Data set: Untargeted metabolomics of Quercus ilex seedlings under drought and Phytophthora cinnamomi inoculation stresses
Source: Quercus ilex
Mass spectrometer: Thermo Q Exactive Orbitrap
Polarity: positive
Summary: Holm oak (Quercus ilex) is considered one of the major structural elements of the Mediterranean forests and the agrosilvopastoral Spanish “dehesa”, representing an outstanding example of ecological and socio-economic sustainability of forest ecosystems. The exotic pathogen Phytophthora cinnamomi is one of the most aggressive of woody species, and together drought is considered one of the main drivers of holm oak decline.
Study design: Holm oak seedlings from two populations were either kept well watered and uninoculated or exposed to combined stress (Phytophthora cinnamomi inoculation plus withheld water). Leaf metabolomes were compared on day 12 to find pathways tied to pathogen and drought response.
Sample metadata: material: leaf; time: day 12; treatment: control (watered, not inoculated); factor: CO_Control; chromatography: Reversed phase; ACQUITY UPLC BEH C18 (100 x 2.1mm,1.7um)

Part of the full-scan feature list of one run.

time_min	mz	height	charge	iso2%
4.89	228.0644	3.1e6	2	-
4.89	411.1620	1.6e6	1	-
4.89	470.2012	1.5e6	-	-
4.89	462.2325	1.4e6	1	-
4.89	492.1831	3.6e6	-	-
4.90	229.0855	3.0e6	1	-
4.90	519.1465	1.5e6	1	-
4.90	184.0965	1.5e6	-	-
4.91	473.1984	2.1e6	1	-
4.91	239.0884	2.0e6	-	-
4.91	411.1983	1.6e6	-	-
4.92	223.0937	8.8e6	1	-
4.92	477.1724	1.3e6	1	-
4.92	165.0907	2.8e6	1	-
4.92	605.2193	2.0e6	1	-
4.92	267.1222	1.5e6	-	-
4.92	433.1461	1.5e6	1	-
4.93	419.1516	1.1e7	1	23
4.93	249.1117	9.7e6	1	-
4.93	292.2302	2.1e6	2	-
4.93	265.1405	1.4e6	-	-
4.93	339.1068	1.4e6	1	-
4.93	107.0489	8.1e6	1	-
4.93	189.0882	6.9e6	1	-
4.93	305.0650	5.3e6	1	-
4.93	167.1064	5.0e6	1	-
4.93	303.1334	4.2e6	1	-
4.93	109.0646	2.0e6	-	-
4.93	361.0887	1.7e6	1	-
4.94	249.1456	4.1e6	1	-
4.94	307.1146	3.3e6	1	-
4.94	227.1637	3.2e6	1	-
4.94	167.0699	2.8e6	1	-
4.94	369.1513	2.1e6	1	-
4.94	319.1170	1.9e6	1	17
4.94	211.0962	1.7e6	-	-
4.94	432.2795	1.3e6	1	-
4.94	191.1426	1.3e6	-	-
4.94	147.0438	1.1e7	1	-
4.94	179.0699	4.3e6	1	-
4.94	195.1014	2.3e6	1	-
4.94	403.1356	1.5e6	1	-
4.95	165.0543	4.2e6	1	-
4.95	311.1935	1.6e6	-	-
4.96	475.1202	5.2e6	1	-
4.96	365.1337	7.4e6	1	3
4.96	114.0911	3.7e6	1	-
4.96	443.0964	2.4e6	1	-
4.96	260.2328	1.3e6	-	-
4.97	359.1694	3.0e6	1	-
4.98	531.2038	4.9e6	1	-
4.98	181.0859	2.4e6	1	-
4.98	151.1115	1.2e7	1	-
4.98	169.1220	1.0e7	1	-
4.98	133.1009	7.0e6	1	-
4.98	123.1166	6.6e6	1	-
4.98	227.1249	6.1e6	1	-
4.98	109.1010	5.3e6	1	-
4.98	187.1325	4.2e6	1	-
4.98	433.1309	3.3e6	1	-
4.98	271.0848	1.3e6	-	-
4.99	395.1306	2.9e6	1	-
4.99	219.0998	3.8e6	1	-
4.99	131.0102	1.8e6	-	-
5.00	249.1117	5.3e6	1	-
5.00	210.1098	5.2e6	1	-
5.00	170.1172	3.5e6	1	-
5.00	477.2299	2.3e6	1	-
5.00	515.1865	2.0e6	1	-
5.00	188.1278	2.0e6	-	-
5.00	242.1746	1.9e6	1	-
5.00	414.1963	1.6e6	-	-
5.00	435.1266	1.6e6	1	-
5.00	359.0755	1.3e6	-	-
5.00	257.1014	1.8e6	1	-
5.00	297.0940	1.3e6	-	-
5.01	225.1093	5.4e6	1	-
5.01	309.0963	2.6e6	1	-
5.01	185.1169	5.0e6	1	-
5.01	425.1411	2.0e6	1	-
5.01	432.1857	1.5e6	-	-
5.01	415.1591	1.3e6	1	-
5.02	129.0543	2.9e6	-	-
5.03	172.1329	8.1e6	1	-
5.03	194.1148	6.9e6	1	-
5.03	226.1409	4.8e6	1	-
5.03	563.2089	2.0e6	1	-
5.04	211.0961	3.4e6	1	-
5.04	273.0753	6.7e6	1	-
5.04	209.0804	2.2e6	-	-
5.04	457.1096	2.0e6	1	-
5.04	417.1513	1.9e6	1	-
5.05	137.0959	1.1e7	1	-
5.05	465.1718	4.6e6	1	-
5.05	366.2115	1.9e6	-	-
5.05	195.0650	1.8e6	1	-
5.06	371.1670	1.2e7	1	3
5.06	249.1116	8.4e6	1	-
5.06	557.1831	4.5e6	1	-
5.06	267.1221	1.7e6	1	-
